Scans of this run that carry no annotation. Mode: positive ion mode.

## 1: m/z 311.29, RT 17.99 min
BEGIN PEAKS
151.1255 / 100
275.2573 / 98
293.2373 / 81
165.1140 / 50
109.0766 / 49
123.0845 / 39
191.1986 / 34
137.1217 / 32
233.1985 / 25
95.0808 / 24
END PEAKS

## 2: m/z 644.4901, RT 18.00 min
BEGIN PEAKS
133.0853 / 100
177.1113 / 30
117.0903 / 11
255.2317 / 5
131.0695 / 5
256.2340 / 5
END PEAKS

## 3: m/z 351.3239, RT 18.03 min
BEGIN PEAKS
333.3105 / 100
315.2749 / 17
151.1353 / 17
109.1052 / 13
191.1820 / 10
123.1505 / 7
193.1879 / 6
295.0848 / 5
334.3004 / 5
239.1266 / 5
END PEAKS

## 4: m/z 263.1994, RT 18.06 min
BEGIN PEAKS
263.1994 / 100
135.0799 / 30
175.1111 / 29
151.0748 / 27
165.0904 / 20
161.0956 / 18
123.1163 / 16
149.0956 / 13
179.1060 / 13
245.2254 / 10
END PEAKS

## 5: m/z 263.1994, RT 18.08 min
BEGIN PEAKS
245.2226 / 100
175.1203 / 22
149.1069 / 19
163.2018 / 14
123.1094 / 13
135.1510 / 13
151.1101 / 12
165.1995 / 11
161.1091 / 11
193.2458 / 7
END PEAKS

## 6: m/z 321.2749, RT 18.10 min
BEGIN PEAKS
303.2476 / 100
209.1523 / 35
265.1913 / 18
263.2646 / 13
285.1694 / 10
149.1628 / 10
304.1918 / 9
195.1408 / 9
237.1839 / 8
123.1454 / 8
END PEAKS

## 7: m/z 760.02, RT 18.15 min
BEGIN PEAKS
743.5090 / 100
730.1215 / 89
752.0093 / 74
742.7487 / 40
309.2818 / 28
751.2870 / 26
227.1642 / 23
547.3828 / 19
647.6283 / 17
184.0930 / 14
END PEAKS

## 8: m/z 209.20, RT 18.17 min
BEGIN PEAKS
191.0384 / 100
149.0815 / 51
167.0667 / 37
139.1611 / 9
153.1117 / 9
121.1459 / 7
151.1663 / 6
123.0848 / 6
173.1519 / 5
191.8732 / 5
END PEAKS

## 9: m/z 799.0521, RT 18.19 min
BEGIN PEAKS
659.3554 / 100
781.7183 / 92
255.2065 / 56
782.7061 / 31
753.5889 / 30
738.4313 / 22
739.5712 / 19
790.0795 / 18
459.2095 / 18
780.6129 / 17
END PEAKS

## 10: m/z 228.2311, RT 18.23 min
BEGIN PEAKS
211.1709 / 100
193.1735 / 76
210.1632 / 42
166.1853 / 10
133.1649 / 8
169.1531 / 6
170.2142 / 6
165.1617 / 6
134.1044 / 6
END PEAKS

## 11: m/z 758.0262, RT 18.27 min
BEGIN PEAKS
740.6002 / 100
741.5765 / 27
646.5164 / 24
281.2335 / 21
739.6276 / 20
340.0198 / 19
282.3320 / 14
255.2666 / 14
502.9682 / 13
722.4590 / 12
END PEAKS

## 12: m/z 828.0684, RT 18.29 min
BEGIN PEAKS
453.9883 / 100
811.1298 / 64
339.9791 / 33
635.3716 / 13
759.5295 / 12
819.2611 / 11
809.9543 / 8
255.3173 / 5
END PEAKS

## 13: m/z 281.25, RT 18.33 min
BEGIN PEAKS
263.2335 / 100
235.2294 / 41
207.2163 / 24
245.2240 / 22
264.2938 / 21
151.1696 / 14
197.1744 / 12
137.1311 / 10
183.1341 / 10
225.1797 / 10
END PEAKS

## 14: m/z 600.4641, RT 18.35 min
BEGIN PEAKS
133.0852 / 100
184.0724 / 31
177.1112 / 30
489.2365 / 12
117.0901 / 11
255.2310 / 8
554.2590 / 6
140.1426 / 6
262.0497 / 5
221.1382 / 5
END PEAKS

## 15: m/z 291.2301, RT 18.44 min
BEGIN PEAKS
291.2303 / 100
273.2203 / 70
147.1162 / 23
245.2255 / 22
255.2096 / 21
109.1005 / 15
195.1370 / 11
121.1005 / 9
95.0848 / 9
123.1164 / 8
END PEAKS

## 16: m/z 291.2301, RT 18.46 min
BEGIN PEAKS
273.2354 / 100
245.2729 / 13
255.2496 / 11
147.1809 / 5
235.1073 / 5
END PEAKS

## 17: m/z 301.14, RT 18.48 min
BEGIN PEAKS
217.1656 / 100
283.2952 / 58
245.2307 / 21
149.1914 / 17
189.0810 / 13
255.2343 / 10
243.2364 / 9
203.2361 / 7
191.2318 / 6
273.2418 / 6
END PEAKS

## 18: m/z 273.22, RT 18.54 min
BEGIN PEAKS
273.2202 / 100
147.1163 / 14
255.2098 / 12
159.1164 / 5
217.1580 / 4
109.1006 / 4
167.1425 / 3
199.1474 / 3
203.1423 / 3
127.1111 / 3
END PEAKS

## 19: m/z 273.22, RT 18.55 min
BEGIN PEAKS
255.1861 / 100
147.0958 / 48
167.1295 / 31
245.1963 / 23
159.1369 / 18
229.1753 / 12
173.1835 / 11
217.1699 / 11
149.0979 / 9
199.1488 / 8
END PEAKS

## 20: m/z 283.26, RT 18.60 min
BEGIN PEAKS
265.1911 / 100
247.2197 / 43
137.0924 / 11
95.1016 / 9
151.1857 / 9
123.0901 / 8
227.0584 / 8
177.1353 / 6
109.1482 / 6
165.1964 / 6
END PEAKS

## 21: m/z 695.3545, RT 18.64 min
BEGIN PEAKS
686.6798 / 100
677.6648 / 22
678.5290 / 16
665.1337 / 6
283.2997 / 5
309.3101 / 4
END PEAKS

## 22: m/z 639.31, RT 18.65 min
BEGIN PEAKS
583.2462 / 100
527.1843 / 32
582.2431 / 23
639.3107 / 19
526.1815 / 13
369.1810 / 11
611.3233 / 10
394.0881 / 8
395.0899 / 7
393.0849 / 5
END PEAKS

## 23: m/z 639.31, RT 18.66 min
BEGIN PEAKS
583.3447 / 100
582.4775 / 25
611.4062 / 18
END PEAKS

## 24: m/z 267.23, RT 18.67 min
BEGIN PEAKS
267.2305 / 100
249.2202 / 34
183.1371 / 23
137.1318 / 22
123.1161 / 15
109.1004 / 14
151.1473 / 13
95.0848 / 12
165.1265 / 10
221.2253 / 10
END PEAKS

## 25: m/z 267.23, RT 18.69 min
BEGIN PEAKS
249.2427 / 100
183.1722 / 20
221.2670 / 18
231.2719 / 13
165.1842 / 12
123.1121 / 12
137.1231 / 11
151.1660 / 10
211.1464 / 7
197.1780 / 7
END PEAKS

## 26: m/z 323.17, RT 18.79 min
BEGIN PEAKS
252.0884 / 100
323.1737 / 64
265.0960 / 50
266.0995 / 15
308.1506 / 13
253.0960 / 9
123.1163 / 5
END PEAKS

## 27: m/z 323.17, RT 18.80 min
BEGIN PEAKS
305.3112 / 100
287.2893 / 21
265.3146 / 18
267.2466 / 9
252.0458 / 8
253.1842 / 7
165.0957 / 7
181.1888 / 5
191.2420 / 5
239.2996 / 5
END PEAKS

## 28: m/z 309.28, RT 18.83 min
BEGIN PEAKS
291.2764 / 100
251.2237 / 41
273.2482 / 25
309.2783 / 23
165.1293 / 15
109.1268 / 15
151.1334 / 13
253.2469 / 11
123.1058 / 10
277.1877 / 8
END PEAKS

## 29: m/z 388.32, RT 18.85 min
BEGIN PEAKS
371.2475 / 100
370.3004 / 39
332.2838 / 24
343.2995 / 17
352.3723 / 15
315.2761 / 12
353.3054 / 9
325.2773 / 7
123.1558 / 6
331.2883 / 5
END PEAKS

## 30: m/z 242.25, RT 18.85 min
BEGIN PEAKS
242.2470 / 100
242.2831 / 15
241.2713 / 11
242.2074 / 2
241.2350 / 1
242.1853 / 1
242.1617 / 1
242.1406 / 1
242.0048 / 1
END PEAKS

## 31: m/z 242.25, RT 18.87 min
BEGIN PEAKS
224.2032 / 100
225.1733 / 82
207.2643 / 79
214.2304 / 40
186.2195 / 37
189.1596 / 23
200.1469 / 19
187.1669 / 18
201.2054 / 17
123.0969 / 10
END PEAKS

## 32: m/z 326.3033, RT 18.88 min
BEGIN PEAKS
326.3042 / 100
298.3092 / 94
284.2938 / 8
END PEAKS

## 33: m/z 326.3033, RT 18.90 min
BEGIN PEAKS
298.3229 / 100
308.2960 / 18
309.2805 / 16
284.2976 / 7
183.1213 / 6
END PEAKS

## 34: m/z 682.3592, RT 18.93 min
BEGIN PEAKS
637.3701 / 100
665.5099 / 61
255.2091 / 10
664.6100 / 5
END PEAKS

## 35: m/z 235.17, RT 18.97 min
BEGIN PEAKS
217.1712 / 100
165.1040 / 91
151.0887 / 60
179.1387 / 38
193.1589 / 27
137.1810 / 25
207.1650 / 24
123.1131 / 14
111.1102 / 13
109.1202 / 13
END PEAKS

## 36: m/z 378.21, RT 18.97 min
BEGIN PEAKS
350.3354 / 100
121.1007 / 94
360.2783 / 91
253.8548 / 66
130.9051 / 64
238.2186 / 63
167.0082 / 62
176.8504 / 61
226.1863 / 61
214.7474 / 60
END PEAKS

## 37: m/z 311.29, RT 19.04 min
BEGIN PEAKS
151.1318 / 100
275.3083 / 86
293.2175 / 52
109.1255 / 51
165.1397 / 50
123.1320 / 35
191.1866 / 30
137.1195 / 28
179.1865 / 25
233.2502 / 20
END PEAKS

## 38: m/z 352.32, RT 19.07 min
BEGIN PEAKS
335.2928 / 100
95.0848 / 46
109.1006 / 38
123.1163 / 28
317.2824 / 24
352.3228 / 21
137.1320 / 13
142.1584 / 13
307.2983 / 12
161.1317 / 10
END PEAKS

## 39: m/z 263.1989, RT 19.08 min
BEGIN PEAKS
263.1995 / 100
175.1110 / 15
135.0799 / 14
151.0747 / 13
165.0904 / 10
123.1163 / 9
161.0955 / 9
179.1060 / 8
149.0954 / 7
245.2254 / 7
END PEAKS

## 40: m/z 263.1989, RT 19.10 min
BEGIN PEAKS
245.2007 / 100
175.1180 / 36
149.1089 / 20
135.0871 / 17
165.0912 / 16
179.1053 / 15
163.2136 / 13
151.1433 / 12
189.2060 / 12
161.1250 / 11
END PEAKS

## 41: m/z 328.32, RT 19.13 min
BEGIN PEAKS
328.3194 / 100
310.3088 / 12
267.2668 / 7
300.3157 / 5
299.3134 / 2
268.2638 / 1
298.3071 / 1
END PEAKS

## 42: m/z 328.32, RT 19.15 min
BEGIN PEAKS
310.3263 / 100
311.2821 / 20
267.2927 / 18
300.3533 / 8
END PEAKS

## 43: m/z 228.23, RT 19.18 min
BEGIN PEAKS
211.1458 / 100
193.1282 / 79
175.1395 / 26
210.2281 / 20
192.2069 / 9
170.0702 / 6
END PEAKS

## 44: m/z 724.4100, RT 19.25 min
BEGIN PEAKS
707.5714 / 100
695.0753 / 79
706.5424 / 74
715.9047 / 46
689.5949 / 24
364.3705 / 24
661.5004 / 22
309.3062 / 22
648.8337 / 16
666.5690 / 16
END PEAKS

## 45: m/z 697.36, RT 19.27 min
BEGIN PEAKS
639.3808 / 100
591.3309 / 90
680.4354 / 37
679.5424 / 21
637.3011 / 21
592.4238 / 18
610.4233 / 12
669.4869 / 10
340.0423 / 8
678.2399 / 7
END PEAKS

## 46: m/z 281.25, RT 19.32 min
BEGIN PEAKS
263.1960 / 100
235.2201 / 39
207.1143 / 23
264.2144 / 20
245.2068 / 18
197.1560 / 13
151.1628 / 13
165.1284 / 11
246.2790 / 10
137.1284 / 10
END PEAKS

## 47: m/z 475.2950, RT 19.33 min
BEGIN PEAKS
419.1965 / 100
363.1453 / 77
401.1857 / 60
345.1236 / 50
307.1082 / 29
307.0719 / 18
289.0612 / 11
END PEAKS

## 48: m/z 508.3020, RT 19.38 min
BEGIN PEAKS
341.1737 / 100
285.1323 / 94
417.2280 / 41
491.3653 / 37
490.3643 / 35
367.2815 / 35
191.0689 / 31
299.0807 / 13
499.8601 / 12
421.3833 / 11
END PEAKS

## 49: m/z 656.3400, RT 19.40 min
BEGIN PEAKS
639.4464 / 100
611.5624 / 18
638.7479 / 14
593.3891 / 4
END PEAKS

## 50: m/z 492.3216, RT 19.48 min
BEGIN PEAKS
475.2713 / 100
474.3481 / 17
END PEAKS

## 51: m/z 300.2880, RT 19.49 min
BEGIN PEAKS
283.2919 / 100
282.2990 / 65
217.2013 / 5
140.1409 / 4
263.8892 / 4
END PEAKS

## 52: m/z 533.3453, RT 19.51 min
BEGIN PEAKS
392.4144 / 100
515.5349 / 94
516.4164 / 37
524.7824 / 33
421.3147 / 31
473.4596 / 26
255.3050 / 24
475.4692 / 18
391.3011 / 13
459.4253 / 13
END PEAKS

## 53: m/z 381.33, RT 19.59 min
BEGIN PEAKS
363.3777 / 100
345.3581 / 15
151.1828 / 4
335.3610 / 4
END PEAKS

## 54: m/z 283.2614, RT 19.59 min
BEGIN PEAKS
283.2616 / 100
109.1006 / 15
95.0848 / 14
123.1162 / 9
121.1006 / 7
135.1164 / 7
97.1005 / 6
149.1316 / 5
111.1160 / 4
163.1474 / 4
END PEAKS

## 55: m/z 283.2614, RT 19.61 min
BEGIN PEAKS
265.2430 / 100
283.2592 / 41
247.2189 / 37
137.1737 / 12
123.1008 / 10
109.0988 / 8
151.1487 / 7
227.1188 / 5
97.1234 / 5
149.1465 / 5
END PEAKS

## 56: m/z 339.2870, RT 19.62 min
BEGIN PEAKS
298.3091 / 100
312.3247 / 26
284.2934 / 7
322.2823 / 5
END PEAKS

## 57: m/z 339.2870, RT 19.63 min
BEGIN PEAKS
298.3311 / 100
312.3291 / 90
322.3470 / 80
284.3228 / 24
294.3132 / 18
323.2794 / 16
305.3122 / 7
299.1672 / 7
281.3486 / 6
308.3356 / 6
END PEAKS

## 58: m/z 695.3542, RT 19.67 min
BEGIN PEAKS
686.7089 / 100
678.6130 / 39
677.6109 / 18
665.4118 / 13
307.3467 / 9
283.3140 / 7
309.3006 / 6
583.3920 / 5
637.4651 / 4
END PEAKS

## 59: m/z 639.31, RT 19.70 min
BEGIN PEAKS
583.2461 / 100
527.1841 / 30
582.2429 / 21
639.3107 / 19
611.3229 / 13
526.1814 / 13
369.1808 / 13
394.0879 / 8
395.0899 / 7
393.0847 / 4
END PEAKS

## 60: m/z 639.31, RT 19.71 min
BEGIN PEAKS
583.2953 / 100
582.3676 / 21
611.3904 / 20
622.4783 / 7
END PEAKS

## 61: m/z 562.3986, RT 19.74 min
BEGIN PEAKS
553.8830 / 100
544.4541 / 28
545.4958 / 24
554.5421 / 23
532.3058 / 10
476.3833 / 10
527.4694 / 9
499.4618 / 8
450.3781 / 6
502.4651 / 4
END PEAKS

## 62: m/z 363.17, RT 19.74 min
BEGIN PEAKS
307.1081 / 100
251.0458 / 61
363.1705 / 50
END PEAKS

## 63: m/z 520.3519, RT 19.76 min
BEGIN PEAKS
363.1701 / 100
419.2325 / 51
475.2948 / 10
307.1079 / 9
END PEAKS

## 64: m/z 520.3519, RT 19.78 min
BEGIN PEAKS
475.2598 / 100
419.1942 / 13
END PEAKS

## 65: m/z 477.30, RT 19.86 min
BEGIN PEAKS
421.2717 / 100
420.3024 / 30
459.4245 / 13
365.1979 / 7
419.3351 / 7
460.3191 / 4
269.2656 / 4
END PEAKS

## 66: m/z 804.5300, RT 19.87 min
BEGIN PEAKS
309.2772 / 100
133.0852 / 75
227.1994 / 73
171.1371 / 65
283.2619 / 26
177.1112 / 22
199.1686 / 11
175.0948 / 7
283.1755 / 6
375.2010 / 6
END PEAKS

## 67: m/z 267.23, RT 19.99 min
BEGIN PEAKS
267.2307 / 100
249.2204 / 51
137.1320 / 43
183.1373 / 39
109.1006 / 30
123.1163 / 30
95.0848 / 29
151.1475 / 23
179.1423 / 18
221.2254 / 16
END PEAKS

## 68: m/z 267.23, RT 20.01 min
BEGIN PEAKS
249.2257 / 100
221.2390 / 20
183.1558 / 19
165.1905 / 12
231.2379 / 12
123.1461 / 11
137.1246 / 10
151.1382 / 9
197.1653 / 8
109.1215 / 6
END PEAKS

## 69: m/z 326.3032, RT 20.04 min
BEGIN PEAKS
298.3457 / 100
308.2916 / 19
309.2862 / 10
284.2485 / 6
END PEAKS

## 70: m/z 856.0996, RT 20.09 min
BEGIN PEAKS
482.0414 / 100
838.9151 / 51
340.0246 / 39
500.0423 / 27
769.6349 / 6
839.7691 / 5
END PEAKS

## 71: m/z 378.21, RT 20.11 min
BEGIN PEAKS
265.1761 / 100
350.3402 / 97
121.1007 / 84
109.1013 / 79
123.0793 / 78
221.0021 / 72
360.3232 / 70
133.0865 / 68
100.9334 / 67
265.2489 / 66
END PEAKS

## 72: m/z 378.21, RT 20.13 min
BEGIN PEAKS
360.2874 / 100
361.2907 / 99
322.3629 / 22
343.2912 / 19
99.1109 / 19
97.0376 / 16
333.4037 / 15
350.3799 / 13
248.1354 / 13
320.2667 / 12
END PEAKS

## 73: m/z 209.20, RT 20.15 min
BEGIN PEAKS
191.0640 / 100
149.0890 / 81
167.0022 / 52
139.1521 / 10
163.1290 / 5
151.1366 / 5
99.0653 / 5
END PEAKS

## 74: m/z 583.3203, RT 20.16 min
BEGIN PEAKS
527.1838 / 100
526.1810 / 23
395.0894 / 22
394.0877 / 19
471.1207 / 18
339.0271 / 12
338.0253 / 11
337.0218 / 10
470.1208 / 9
393.0849 / 6
END PEAKS

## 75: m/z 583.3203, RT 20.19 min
BEGIN PEAKS
527.1662 / 100
565.3530 / 91
341.3040 / 25
526.1910 / 23
566.4243 / 5
564.7301 / 4
END PEAKS

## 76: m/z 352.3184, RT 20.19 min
BEGIN PEAKS
335.2930 / 100
352.3224 / 39
95.0849 / 29
109.1006 / 24
317.2824 / 20
123.1163 / 19
137.1321 / 10
307.2984 / 10
142.1584 / 10
240.0842 / 10
END PEAKS

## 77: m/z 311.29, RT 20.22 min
BEGIN PEAKS
293.2670 / 100
275.2662 / 67
151.1570 / 50
165.1630 / 27
191.1567 / 24
123.1185 / 20
109.0850 / 16
137.1384 / 15
95.0818 / 11
279.2168 / 10
END PEAKS

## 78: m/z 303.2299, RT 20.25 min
BEGIN PEAKS
303.2269 / 100
201.1099 / 77
285.2454 / 34
219.0899 / 12
191.1095 / 10
149.0940 / 10
247.1186 / 7
233.2375 / 6
177.0898 / 6
294.7882 / 5
END PEAKS

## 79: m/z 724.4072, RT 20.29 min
BEGIN PEAKS
707.5816 / 100
706.5250 / 70
694.8738 / 44
661.4272 / 37
715.8077 / 27
364.3984 / 23
666.6830 / 22
637.4489 / 20
255.1837 / 18
615.8344 / 18
END PEAKS

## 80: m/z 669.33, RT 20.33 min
BEGIN PEAKS
652.4914 / 100
613.3185 / 62
651.7006 / 51
295.2491 / 39
611.5052 / 24
557.2101 / 15
639.4998 / 11
660.5425 / 9
650.7598 / 9
593.3497 / 8
END PEAKS

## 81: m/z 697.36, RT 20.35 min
BEGIN PEAKS
639.4019 / 100
679.7610 / 44
680.5868 / 40
323.3731 / 23
637.3290 / 22
610.4922 / 15
340.1467 / 7
662.6029 / 7
651.4133 / 6
623.1342 / 5
END PEAKS

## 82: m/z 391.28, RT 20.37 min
BEGIN PEAKS
373.3440 / 100
279.1238 / 47
149.0574 / 39
167.0646 / 18
374.3115 / 11
191.2326 / 9
123.0931 / 9
333.3848 / 9
251.1033 / 8
109.1357 / 8
END PEAKS

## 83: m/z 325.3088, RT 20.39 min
BEGIN PEAKS
307.2608 / 100
298.2831 / 55
289.2735 / 31
123.0759 / 23
165.1612 / 15
109.0718 / 13
151.1438 / 13
137.0742 / 11
269.1339 / 11
193.1732 / 10
END PEAKS

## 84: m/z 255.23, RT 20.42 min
BEGIN PEAKS
237.2272 / 100
195.1245 / 31
255.2310 / 20
219.2191 / 18
238.2831 / 17
199.2258 / 12
209.1574 / 7
220.2350 / 6
157.1458 / 6
185.1075 / 5
END PEAKS

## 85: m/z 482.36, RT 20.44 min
BEGIN PEAKS
465.3485 / 100
104.0944 / 67
464.3216 / 31
482.3586 / 25
421.2758 / 12
437.2238 / 10
419.3315 / 9
447.4532 / 9
341.3202 / 8
283.1447 / 7
END PEAKS

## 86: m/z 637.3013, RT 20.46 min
BEGIN PEAKS
581.2408 / 100
525.1788 / 41
393.0853 / 18
582.2444 / 16
637.3040 / 13
337.0228 / 8
526.1821 / 5
469.1165 / 5
END PEAKS

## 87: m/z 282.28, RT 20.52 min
BEGIN PEAKS
264.3065 / 100
252.2855 / 51
265.2506 / 40
236.2895 / 18
247.2876 / 16
211.1503 / 13
246.2588 / 12
135.1289 / 7
198.1902 / 7
109.0927 / 7
END PEAKS

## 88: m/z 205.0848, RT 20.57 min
BEGIN PEAKS
149.0510 / 100
135.1427 / 26
187.1750 / 11
163.1667 / 11
121.1262 / 4
END PEAKS

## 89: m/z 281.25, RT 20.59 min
BEGIN PEAKS
263.2312 / 100
235.1865 / 42
264.2673 / 26
207.1441 / 22
245.2082 / 19
197.1656 / 17
151.1295 / 12
246.2015 / 11
183.1297 / 10
165.1264 / 10
END PEAKS

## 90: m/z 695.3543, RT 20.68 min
BEGIN PEAKS
686.4434 / 100
678.3201 / 83
687.0790 / 64
677.2966 / 23
227.2788 / 10
637.4193 / 10
307.2882 / 9
283.3039 / 8
635.4152 / 8
309.3739 / 7
END PEAKS

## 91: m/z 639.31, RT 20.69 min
BEGIN PEAKS
583.2461 / 100
527.1841 / 30
582.2430 / 21
639.3109 / 19
526.1813 / 13
369.1808 / 11
611.3234 / 10
394.0880 / 8
395.0901 / 6
393.0848 / 5
END PEAKS

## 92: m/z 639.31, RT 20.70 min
BEGIN PEAKS
583.2471 / 100
582.3248 / 20
611.3436 / 17
END PEAKS

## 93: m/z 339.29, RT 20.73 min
BEGIN PEAKS
321.3132 / 100
293.3009 / 34
283.2015 / 21
303.3597 / 8
322.3311 / 6
151.1172 / 6
137.1785 / 5
165.1463 / 5
END PEAKS

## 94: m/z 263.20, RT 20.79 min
BEGIN PEAKS
245.2216 / 100
135.0521 / 21
163.1180 / 13
161.0844 / 11
149.1434 / 11
151.1681 / 10
175.1141 / 10
189.1295 / 9
177.1957 / 8
193.1768 / 7
END PEAKS

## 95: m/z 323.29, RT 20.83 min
BEGIN PEAKS
305.3043 / 100
323.2893 / 43
287.2953 / 21
265.2655 / 19
123.1120 / 16
165.1712 / 10
109.1325 / 10
267.1544 / 6
179.1826 / 6
181.1373 / 6
END PEAKS

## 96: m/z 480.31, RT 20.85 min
BEGIN PEAKS
462.3464 / 100
339.2836 / 25
463.2953 / 23
461.6846 / 6
255.0969 / 6
END PEAKS

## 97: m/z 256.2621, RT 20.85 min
BEGIN PEAKS
256.2623 / 100
102.0906 / 2
END PEAKS

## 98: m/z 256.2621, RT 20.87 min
BEGIN PEAKS
239.2410 / 100
201.2532 / 65
215.2214 / 28
240.2748 / 26
229.2267 / 23
211.2231 / 20
174.8440 / 10
137.1112 / 9
195.2171 / 9
165.2161 / 9
END PEAKS

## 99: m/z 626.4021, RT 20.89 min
BEGIN PEAKS
609.3686 / 100
341.2164 / 35
553.3455 / 16
END PEAKS

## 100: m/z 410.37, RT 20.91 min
BEGIN PEAKS
392.3146 / 100
393.3246 / 33
369.2895 / 31
352.3528 / 22
365.3466 / 15
374.3897 / 13
350.2841 / 12
364.3752 / 8
354.2455 / 7
378.3233 / 7
END PEAKS

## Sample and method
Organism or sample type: Homo sapiens
Instrument: LTQ Orbitrap Velos
Treatment: icMERS-CoV infection
Material: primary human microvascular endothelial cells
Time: 0 h
Method: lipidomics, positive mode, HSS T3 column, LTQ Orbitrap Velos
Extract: MPLEx chloroform phase (lipids)
Study: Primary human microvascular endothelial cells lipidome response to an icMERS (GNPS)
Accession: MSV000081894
